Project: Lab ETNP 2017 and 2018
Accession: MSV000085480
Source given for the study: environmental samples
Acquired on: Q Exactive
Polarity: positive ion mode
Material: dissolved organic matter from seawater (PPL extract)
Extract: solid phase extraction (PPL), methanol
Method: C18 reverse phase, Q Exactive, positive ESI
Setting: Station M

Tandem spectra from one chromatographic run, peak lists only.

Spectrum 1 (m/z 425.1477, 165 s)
strong (>30%): 347.1210 379.1488 389.1286 393.1278 407.1404 425.1495
medium (5-30%): 213.0915 255.1031 273.1127 283.0987 301.1103 329.1060 343.1202 361.1340 365.1336 375.1146 407.1843 408.1272

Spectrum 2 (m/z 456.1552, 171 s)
strong (>30%): 332.1147 347.1123 357.1351 360.1088 361.0929 375.1039 375.1496 392.1379 393.1121 403.0997 403.1442 406.1162 421.1045 421.1631 424.1176 438.1890 439.1230 439.1768

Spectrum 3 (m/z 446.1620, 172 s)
strong (>30%): 259.0975 287.0919 305.1022 315.0875 319.1182 333.0974 347.1131 351.1079 361.0917 365.1236 379.1037 383.1377 393.1172 397.1128 411.1281 414.1644 428.1902 429.1346

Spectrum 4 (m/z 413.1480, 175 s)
strong (>30%): 185.0965 201.0909 229.0863 243.1014 247.0960 257.0806 271.0981 289.1102 317.1048 331.1195 335.1196 349.1319 363.1138 377.1238 378.1190 381.1283 395.1384 396.1279

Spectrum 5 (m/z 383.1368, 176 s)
strong (>30%): 173.0961 189.0907 217.0859 231.1008 259.0942 273.1132 287.0932 301.1082 305.1075 319.1202 323.1218 333.1066 337.1340 347.1121 351.1178 365.1296 365.1714 383.1390

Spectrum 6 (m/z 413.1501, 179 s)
strong (>30%): 173.0963 201.0910 227.1075 229.0865 243.1025 271.0981 289.1097 317.1052 331.1209 335.1175 349.1322 363.1141 377.1230 378.1205 381.1252 395.1374 396.1283 413.1462

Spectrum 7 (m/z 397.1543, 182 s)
strong (>30%): 319.1236 333.1343 347.1213 365.1335 379.1481 397.1591
medium (5-30%): 201.0909 227.1064 273.1121 287.1293 301.1089 305.1061 315.1238 333.0982 337.1388 351.1515 361.1302 380.1331

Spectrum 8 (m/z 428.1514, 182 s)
strong (>30%): 287.0919 315.0866 329.1018 333.0976 347.1128 347.1498 365.1240 375.1029 375.1494 393.1181 393.1568 411.1207
medium (5-30%): 301.1082 305.1038 315.1233 350.1273 410.1385 411.1698

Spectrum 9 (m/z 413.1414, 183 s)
strong (>30%): 201.0910 227.1066 243.1019 257.0807 271.0974 289.1080 299.0918 303.1245 317.1030 331.1193 335.1155 349.1306 363.1085 377.1229 378.1215 381.1267 395.1395 396.1282

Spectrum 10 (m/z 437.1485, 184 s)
strong (>30%): 405.1205 419.1334 419.1920 437.1469
medium (5-30%): 225.0917 313.1086 327.1254 331.1238 341.1041 345.0981 345.1409 359.1152 373.1310 377.1298 387.1103 391.1452 401.1209 405.1765

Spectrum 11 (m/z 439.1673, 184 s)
strong (>30%): 361.1369 389.1320 403.1445 407.1431 421.1595 439.1648
medium (5-30%): 201.0906 227.1072 255.1020 269.1161 287.0929 301.1093 315.1251 343.1202 347.1147 375.1049 375.1538 422.1477

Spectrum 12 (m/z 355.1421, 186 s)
strong (>30%): 161.0962 173.0962 175.0753 177.0907 189.0909 217.0857 231.1014 245.1175 259.0960 273.1126 277.1105 291.1239 295.1274 319.1191 323.1233 323.1615 337.1327 338.1268

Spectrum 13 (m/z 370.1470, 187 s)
strong (>30%): 274.1095 278.1034 289.1073 292.1189 306.1355 307.1181 310.1298 317.1391 320.1141 324.1458 335.1130 335.1493 338.1245 352.1411 352.1829 353.1244 353.1614 370.1519

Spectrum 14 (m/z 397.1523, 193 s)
strong (>30%): 213.0907 227.1065 231.1004 255.1020 259.0956 273.1129 301.1080 315.1241 319.1223 333.1353 337.1372 347.1185 351.1484 361.1299 365.1332 379.1435 380.1350 397.1560

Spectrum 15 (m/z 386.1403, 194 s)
strong (>30%): 245.1175 273.1126 277.1078 287.1280 291.0867 291.1233 305.1023 305.1387 308.1151 323.1127 323.1494 333.0965 333.1336 351.1073 351.1446 354.1159 369.1171 369.1554

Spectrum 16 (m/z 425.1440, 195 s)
strong (>30%): 213.0917 241.0860 283.0969 301.1084 315.1259 329.1030 333.1406 343.1192 347.1165 361.1284 365.1275 375.1102 379.1414 389.1200 393.1225 407.1330 407.1806 425.1472

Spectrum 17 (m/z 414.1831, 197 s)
strong (>30%): 301.1074 319.1180 333.1338 347.1132 351.1447 361.1285 379.1395 397.1525 414.1791
medium (5-30%): 231.1017 273.1125 287.1280 305.1029 315.1231 351.1070 365.1248 379.1007 382.1536

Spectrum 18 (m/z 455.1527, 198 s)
strong (>30%): 201.0913 213.0919 243.1020 257.0810 271.0968 285.1126 299.0919 313.1071 317.1029 331.1193 345.0946 359.1105 377.1249 387.1037 395.1364 405.1187 423.1312 437.1416

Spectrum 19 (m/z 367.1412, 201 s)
strong (>30%): 173.0962 201.0908 215.1069 243.1021 257.1177 261.1134 271.0966 275.1293 285.1125 289.1098 303.1240 321.1359 331.1183 335.1221 335.1613 349.1318 367.1433
medium (5-30%): 229.0861

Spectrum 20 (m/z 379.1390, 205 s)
strong (>30%): 315.1240 347.1222 361.1324 361.1756 379.1422
medium (5-30%): 89.0599 213.0912 227.1070 255.1021 273.1136 283.0977 287.1299 301.1095 319.1249 319.1693 333.1360 343.1185 347.1606

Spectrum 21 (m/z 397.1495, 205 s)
strong (>30%): 213.0918 227.1067 231.1014 245.1177 255.1016 259.0965 273.1129 287.1289 301.1079 315.1235 319.1207 333.1349 347.1163 351.1463 361.1288 365.1336 379.1407 397.1537

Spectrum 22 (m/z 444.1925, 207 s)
strong (>30%): 271.0971 285.1126 303.1231 313.1079 317.1389 331.1180 335.1131 345.1339 349.0915 349.1288 359.1132 363.1447 377.1248 381.1588 391.1400 395.1385 409.1528 427.1669

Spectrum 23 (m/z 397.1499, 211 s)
strong (>30%): 189.0914 213.0914 227.1068 245.1174 255.1016 259.0960 273.1125 287.1285 291.1237 301.1079 315.1228 319.1195 333.1335 347.1161 361.1259 365.1326 379.1382 397.1524

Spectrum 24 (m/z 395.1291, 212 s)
strong (>30%): 363.1545 377.1649 395.1336
medium (5-30%): 215.1067 229.0862 243.1016 257.1168 271.0973 285.1129 289.1078 299.1289 303.1258 317.1034 317.1408 331.1191 331.1556 363.1109 377.1248

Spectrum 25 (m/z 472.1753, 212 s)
strong (>30%): 271.0965 285.1125 299.0925 313.1078 317.1024 331.1180 359.1128 359.1503 373.1284 377.1244 391.1391 395.1340 405.1145 409.1492 419.1264 423.1262 437.1396 455.1512

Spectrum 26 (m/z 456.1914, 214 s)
strong (>30%): 456.1965
medium (5-30%): 179.0695 255.1029 269.1168 301.1062 315.1220 329.1379 343.1172 361.1275 375.1434 389.1226 393.1593 396.1771 403.1366 407.1367 421.1499 424.1696 439.1626

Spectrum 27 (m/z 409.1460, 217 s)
strong (>30%): 285.1128 313.1074 331.1192 377.1282 391.1370 409.1502
medium (5-30%): 215.1069 239.1069 243.1024 257.1172 267.1020 271.0970 299.1287 303.1246 345.1346 349.1333 359.1147 363.1463

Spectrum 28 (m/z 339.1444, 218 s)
strong (>30%): 173.0963 187.1120 201.0913 215.1069 219.1013 229.1224 233.0806 233.1168 243.1015 257.1171 261.1114 275.1284 279.1253 289.1082 293.1390 303.1231 307.1247 321.1341

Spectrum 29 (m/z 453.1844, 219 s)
strong (>30%): 201.0914 227.1071 255.1009 297.1126 311.1280 315.1235 329.1025 329.1395 343.1178 347.1107 357.1343 371.1494 375.1482 403.1451 417.1572 421.1602 435.1684 453.1861

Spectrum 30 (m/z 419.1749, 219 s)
strong (>30%): 211.1118 227.1079 255.1009 269.1182 283.0963 297.1134 311.1294 315.1258 325.1085 329.1416 343.1207 357.1341 361.1339 375.1481 389.1259 389.1774 403.1370 403.1923

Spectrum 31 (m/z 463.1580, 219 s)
strong (>30%): 463.1609
medium (5-30%): 159.0811 295.1341 297.1489 339.1245 353.1398 367.1199 385.1261 385.1700 399.1452 403.1484 413.1235 417.1602 427.1793 431.1347 431.1946 445.1458 445.2014

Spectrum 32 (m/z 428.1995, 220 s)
strong (>30%): 227.1075 287.1282 315.1227 329.1388 333.0968 333.1341 347.1124 347.1496 361.1289 365.1230 365.1602 375.1451 379.1426 393.1162 393.1554 411.1724 428.1986
medium (5-30%): 269.1172

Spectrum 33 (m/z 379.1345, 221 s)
strong (>30%): 315.1238 361.1293 379.1395
medium (5-30%): 213.0916 215.1068 227.1071 241.1223 255.1019 269.1181 273.1134 287.1294 301.1080 315.1602 319.1217 333.1345 347.1166 347.1595 361.1683

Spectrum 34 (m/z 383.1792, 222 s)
strong (>30%): 173.0965 201.0913 217.0864 231.1019 241.1224 245.0809 245.1175 259.0969 259.1331 273.1127 277.1081 287.0920 287.1280 305.1024 305.1393 319.1187 347.1498 365.1613

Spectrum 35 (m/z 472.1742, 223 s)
strong (>30%): 271.0969 285.1121 299.0918 313.1071 317.1023 331.1181 345.0986 359.1105 359.1516 377.1237 391.1371 395.1311 405.1118 409.1476 419.1327 419.1818 423.1234 437.1357

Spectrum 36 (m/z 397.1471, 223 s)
strong (>30%): 213.0917 215.1068 217.0856 227.1068 231.1017 245.1173 255.1016 259.0969 273.1128 287.1284 291.1234 301.1074 319.1186 333.1343 347.1138 365.1247 379.1353 397.1465

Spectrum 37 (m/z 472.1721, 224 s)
strong (>30%): 271.0968 285.1122 299.0914 313.1077 317.1026 331.1181 345.1328 349.1288 359.1125 359.1504 373.1281 377.1215 391.1363 405.1116 409.1490 419.1806 423.1244 437.1374

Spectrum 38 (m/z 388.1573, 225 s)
strong (>30%): 205.0863 247.0966 265.1071 275.0917 293.1021 307.1177 311.1125 321.0968 325.1284 339.1077 353.1230 353.1602 371.1305
medium (5-30%): 189.0910 233.0807 321.1339 335.1125 335.1499

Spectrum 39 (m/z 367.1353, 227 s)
strong (>30%): 173.0961 201.0911 215.1069 229.0862 229.1219 243.1015 261.1110 271.0966 271.1328 275.1288 289.1075 303.1237 307.1196 321.1338 335.1165 349.1291 349.1659 367.1384

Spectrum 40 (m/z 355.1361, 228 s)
strong (>30%): 161.0960 173.0962 175.0754 187.1121 189.0909 203.1067 217.0864 217.1218 231.1016 245.1180 249.1115 259.0966 277.1075 291.1231 305.1025 309.1332 323.1137 337.1285

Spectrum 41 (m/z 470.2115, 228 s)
strong (>30%): 470.2132
medium (5-30%): 269.1172 315.1224 329.1386 343.1175 357.1333 364.1487 375.1008 375.1462 385.1284 389.1628 396.1764 403.1428 407.1780 417.1537 421.1593 435.1698 453.1828

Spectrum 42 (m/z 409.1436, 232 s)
strong (>30%): 285.1119 331.1174 409.1483
medium (5-30%): 215.1065 225.0915 239.1068 243.1010 257.1169 271.0961 271.1324 299.1279 303.1229 313.1069 313.1433 345.1335 349.1303 377.1198 391.1337

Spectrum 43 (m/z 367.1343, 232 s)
strong (>30%): 173.0961 201.0910 215.1069 229.0865 229.1221 243.1017 261.1116 271.0968 271.1328 275.1282 289.1074 303.1230 303.1594 321.1335 331.1544 349.1282 349.1660 367.1391

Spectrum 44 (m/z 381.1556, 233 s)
strong (>30%): 201.0913 215.1070 229.1223 243.1015 257.1174 271.0968 275.1282 285.1125 289.1077 303.1232 317.1383 321.1357 331.1187 335.1497 345.1333 349.1353 363.1449 381.1575

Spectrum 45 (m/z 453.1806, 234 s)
strong (>30%): 227.1066 241.1237 255.1019 269.1173 283.1328 297.1126 301.1126 311.1280 315.1239 329.1384 339.1227 343.1185 357.1335 375.1454 389.1641 403.1399 421.1585 435.1695

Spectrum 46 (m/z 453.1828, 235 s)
strong (>30%): 227.1074 269.1171 283.1331 287.1285 297.1123 311.1277 315.1232 325.1075 329.1391 339.1230 343.1184 357.1333 361.1297 375.1451 389.1617 403.1407 421.1572 453.1888

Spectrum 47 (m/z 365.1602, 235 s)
strong (>30%): 157.1011 171.1167 199.1116 213.0915 213.1274 227.1068 241.1224 245.1173 259.0971 259.1332 269.1173 283.1333 287.1285 301.1440 319.1550 329.1386 347.1501 365.1622

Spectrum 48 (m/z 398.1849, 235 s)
strong (>30%): 285.1122 303.1229 317.1386 331.1176 335.1491 345.1330 349.1284 363.1437 381.1545
medium (5-30%): 257.1174 275.1282 289.1433 299.1281 321.1336 363.1815 366.1133 366.1611 398.1819

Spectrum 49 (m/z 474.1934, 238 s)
strong (>30%): 259.0970 273.1121 291.1232 301.1076 319.1175 329.1018 333.1333 343.1174 347.1123 361.1286 379.1391 389.1199 393.1582 397.1517 407.1334 421.1433 425.1458 439.1552

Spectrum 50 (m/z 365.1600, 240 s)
strong (>30%): 199.1116 213.1271 227.1066 241.1225 245.1172 259.0973 259.1334 269.1175 273.1129 287.1281 301.1440 305.1393 315.1231 319.1544 329.1385 333.1373 347.1497 365.1622

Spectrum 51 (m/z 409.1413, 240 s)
strong (>30%): 331.1176 409.1472
medium (5-30%): 215.1066 227.1076 243.1018 257.1169 271.0962 285.1118 285.1479 303.1228 313.1070 313.1433 317.1390 345.1354 359.1123 363.1425 377.1200 391.1320

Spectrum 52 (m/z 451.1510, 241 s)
strong (>30%): 253.1233 267.1017 281.1172 283.1327 285.1122 299.1282 313.1072 327.1228 345.1341 355.1168 355.1543 359.1513 373.1250 373.1715 391.1379 419.1281 419.1794 433.1994

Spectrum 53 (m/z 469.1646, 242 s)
strong (>30%): 271.0962 285.1122 313.1070 345.1345 373.1237 391.1353 469.1690
medium (5-30%): 227.1068 243.1019 257.1190 299.0918 299.1230 313.1438 331.1188 341.1023 355.1545 359.1110 437.1400

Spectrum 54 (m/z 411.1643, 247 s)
strong (>30%): 213.0914 215.1069 227.1076 231.1017 241.1229 245.1173 255.1015 259.0964 269.1173 273.1125 287.1279 301.1070 315.1227 319.1180 333.1332 361.1283 379.1415 393.1535

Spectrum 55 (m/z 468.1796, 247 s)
strong (>30%): 313.1443 327.1231 341.1393 355.1181 355.1539 373.1255 373.1682 387.1405 391.1357 401.1138 401.1695 405.1485 415.1825 419.1239 433.1487 433.2014 436.1615 451.1500

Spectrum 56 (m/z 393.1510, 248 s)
strong (>30%): 315.1232 393.1538
medium (5-30%): 227.1070 241.1226 255.1018 269.1175 273.1129 287.1289 297.1124 297.1492 301.1454 329.1426 333.1344 343.1183 343.1625 347.1498 361.1305 375.1448

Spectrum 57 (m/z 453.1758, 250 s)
strong (>30%): 227.1071 241.1229 255.1021 269.1175 283.0991 283.1287 287.1281 297.1126 311.1277 315.1227 325.1074 329.1390 339.1230 343.1182 357.1335 375.1436 403.1372 421.1530

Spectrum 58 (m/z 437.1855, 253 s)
strong (>30%): 211.1118 239.1077 253.1234 257.1168 271.1330 281.1172 285.1122 295.1331 299.1282 313.1439 327.1232 341.1387 345.1341 359.1497 373.1671 387.1437 405.1614 419.1729

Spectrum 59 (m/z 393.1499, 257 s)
strong (>30%): 393.1533
medium (5-30%): 227.1071 241.1229 255.1019 255.1383 269.1175 273.1125 287.1282 297.1489 301.1443 315.1230 315.1595 329.1389 333.1345 347.1496 361.1262 375.1440 375.1817

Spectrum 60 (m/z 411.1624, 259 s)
strong (>30%): 173.0961 213.0918 227.1068 231.1015 245.1176 253.1196 255.1018 259.0967 273.1124 287.1280 291.1233 301.1074 301.1436 305.1386 315.1228 333.1337 379.1385 393.1514
